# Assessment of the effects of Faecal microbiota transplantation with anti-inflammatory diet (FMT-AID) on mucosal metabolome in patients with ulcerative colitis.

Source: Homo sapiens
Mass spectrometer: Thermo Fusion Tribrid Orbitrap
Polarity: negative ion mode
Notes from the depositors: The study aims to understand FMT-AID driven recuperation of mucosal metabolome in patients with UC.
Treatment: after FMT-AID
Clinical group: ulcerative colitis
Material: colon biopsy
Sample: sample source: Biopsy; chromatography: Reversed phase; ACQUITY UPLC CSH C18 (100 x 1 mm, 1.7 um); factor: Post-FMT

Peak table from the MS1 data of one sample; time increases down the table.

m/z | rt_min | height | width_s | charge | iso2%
214.9874 | 3.98 | 2.4e4 | 9 | - | -
221.0045 | 3.98 | 2.3e4 | 9 | - | -
275.9575 | 3.98 | 1.9e4 | 7 | - | -
418.0596 | 3.98 | 1.5e4 | 12 | - | -
317.0452 | 3.98 | 1.5e4 | 12 | - | -
415.0043 | 3.98 | 1.4e4 | 9 | - | -
153.0171 | 3.98 | 1.3e4 | 9 | - | -
533.0065 | 3.98 | 8.8e3 | 11 | - | -
740.1879 | 3.98 | 8.3e3 | 9 | - | -
200.0564 | 3.98 | 7.5e3 | 46 | - | -
173.1182 | 3.98 | 5.8e3 | 14 | - | -
251.1039 | 4.01 | 3.0e4 | 23 | - | -
456.5549 | 4.01 | 1.3e4 | 16 | - | -
173.5385 | 4.04 | 3.4e4 | 16 | - | -
397.1730 | 4.04 | 1.9e4 | 9 | - | -
412.2567 | 4.04 | 1.6e4 | 14 | - | -
227.9949 | 4.04 | 1.2e4 | 20 | - | -
245.1144 | 4.04 | 1.2e4 | 14 | - | -
163.0611 | 4.04 | 1.2e4 | 7 | - | -
315.1675 | 4.04 | 8.2e3 | 14 | - | -
161.8940 | 4.04 | 6.3e3 | 12 | - | -
160.0073 | 4.07 | 8.4e4 | 23 | - | -
447.1194 | 4.07 | 6.3e4 | 12 | 1 | -
202.0722 | 4.07 | 1.2e4 | 68 | - | -
346.1622 | 4.07 | 1.2e4 | 20 | - | -
308.1253 | 4.07 | 1.2e4 | 20 | - | -
150.9799 | 4.07 | 8.6e3 | 51 | - | -
283.9134 | 4.07 | 8.2e3 | 16 | - | -
118.0508 | 4.07 | 7.6e3 | 84 | - | -
239.9128 | 4.07 | 7.3e3 | 16 | - | -
476.0717 | 4.07 | 7.2e3 | 36 | - | -
174.9605 | 4.07 | 6.3e3 | 16 | - | -
91.0990 | 4.07 | 5.8e3 | 18 | - | -
411.1888 | 4.10 | 7.3e4 | 16 | 1 | -
215.1402 | 4.10 | 3.7e4 | 21 | - | -
337.0357 | 4.10 | 2.8e4 | 9 | - | -
343.0527 | 4.10 | 2.7e4 | 9 | - | -
352.0002 | 4.10 | 1.9e4 | 7 | - | -
218.0493 | 4.10 | 1.6e4 | 11 | - | -
281.1145 | 4.10 | 1.6e4 | 16 | - | -
398.0057 | 4.10 | 1.5e4 | 7 | - | -
408.1526 | 4.10 | 1.5e4 | 23 | - | -
160.9391 | 4.10 | 1.4e4 | 153 | - | -
419.9880 | 4.10 | 1.3e4 | 7 | - | -
472.2526 | 4.10 | 1.2e4 | 12 | - | -
244.9853 | 4.10 | 9.7e3 | 18 | - | -
204.9567 | 4.10 | 8.4e3 | 20 | - | -
139.0035 | 4.10 | 7.6e3 | 80 | - | -
300.1203 | 4.13 | 6.9e4 | 9 | - | -
355.2353 | 4.13 | 3.3e4 | 14 | - | -
497.1141 | 4.13 | 3.2e4 | 9 | - | -
419.0745 | 4.13 | 2.3e4 | 9 | - | -
475.1320 | 4.13 | 2.0e4 | 9 | - | -
452.1678 | 4.13 | 1.9e4 | 12 | - | -
246.9680 | 4.13 | 1.5e4 | 34 | - | -
334.1080 | 4.13 | 1.4e4 | 7 | - | -
388.0654 | 4.13 | 1.3e4 | 274 | - | -
272.9673 | 4.13 | 1.2e4 | 43 | - | -
228.9603 | 4.13 | 9.2e3 | 94 | - | -
169.0506 | 4.13 | 8.1e3 | 34 | - | -
139.0399 | 4.13 | 7.6e3 | 52 | - | -
232.9445 | 4.13 | 7.3e3 | 18 | - | -
459.2213 | 4.13 | 6.1e3 | 11 | - | -
251.0787 | 4.15 | 6.7e4 | 9 | - | -
344.0403 | 4.15 | 6.1e4 | 45 | 1 | -
303.0835 | 4.15 | 4.2e4 | 11 | - | -
90.9938 | 4.15 | 3.7e4 | 18 | - | -
123.0086 | 4.15 | 3.7e4 | 394 | - | -
295.0937 | 4.15 | 2.9e4 | 9 | - | -
320.0733 | 4.15 | 2.3e4 | 11 | - | -
315.0836 | 4.15 | 2.1e4 | 7 | - | -
527.7267 | 4.15 | 1.6e4 | 9 | - | -
437.1181 | 4.15 | 1.5e4 | 18 | - | -
148.9187 | 4.15 | 1.4e4 | 99 | - | -
170.0458 | 4.15 | 1.4e4 | 400 | - | -
293.0548 | 4.15 | 1.0e4 | 9 | - | -
155.0349 | 4.15 | 1.0e4 | 339 | - | -
465.1742 | 4.15 | 9.4e3 | 14 | - | -
410.0320 | 4.15 | 9.2e3 | 16 | - | -
343.1624 | 4.15 | 9.2e3 | 14 | - | -
127.0035 | 4.15 | 7.7e3 | 18 | - | -
137.0355 | 4.15 | 7.5e3 | 28 | - | -
113.0606 | 4.15 | 7.3e3 | 28 | - | -
308.1618 | 4.15 | 7.2e3 | 14 | - | -
309.1094 | 4.18 | 4.7e4 | 11 | - | -
185.0567 | 4.18 | 4.0e4 | 9 | - | -
299.0321 | 4.18 | 2.8e4 | 7 | - | -
257.0781 | 4.18 | 2.5e4 | 12 | - | -
197.0573 | 4.18 | 8.6e3 | 14 | - | -
248.9189 | 4.18 | 8.5e3 | 9 | - | -
232.9351 | 4.18 | 7.6e3 | 69 | - | -
188.0564 | 4.18 | 7.3e3 | 18 | - | -
112.0515 | 4.18 | 6.5e3 | 12 | - | -
418.9795 | 4.18 | 6.5e3 | 7 | - | -
91.0130 | 4.21 | 3.7e4 | 23 | - | -
292.1305 | 4.21 | 2.1e4 | 11 | - | -
311.0985 | 4.21 | 2.1e4 | 11 | - | -
274.1298 | 4.21 | 1.4e4 | 25 | - | -
591.1797 | 4.21 | 1.1e4 | 7 | - | -
238.9969 | 4.21 | 1.1e4 | 98 | - | -
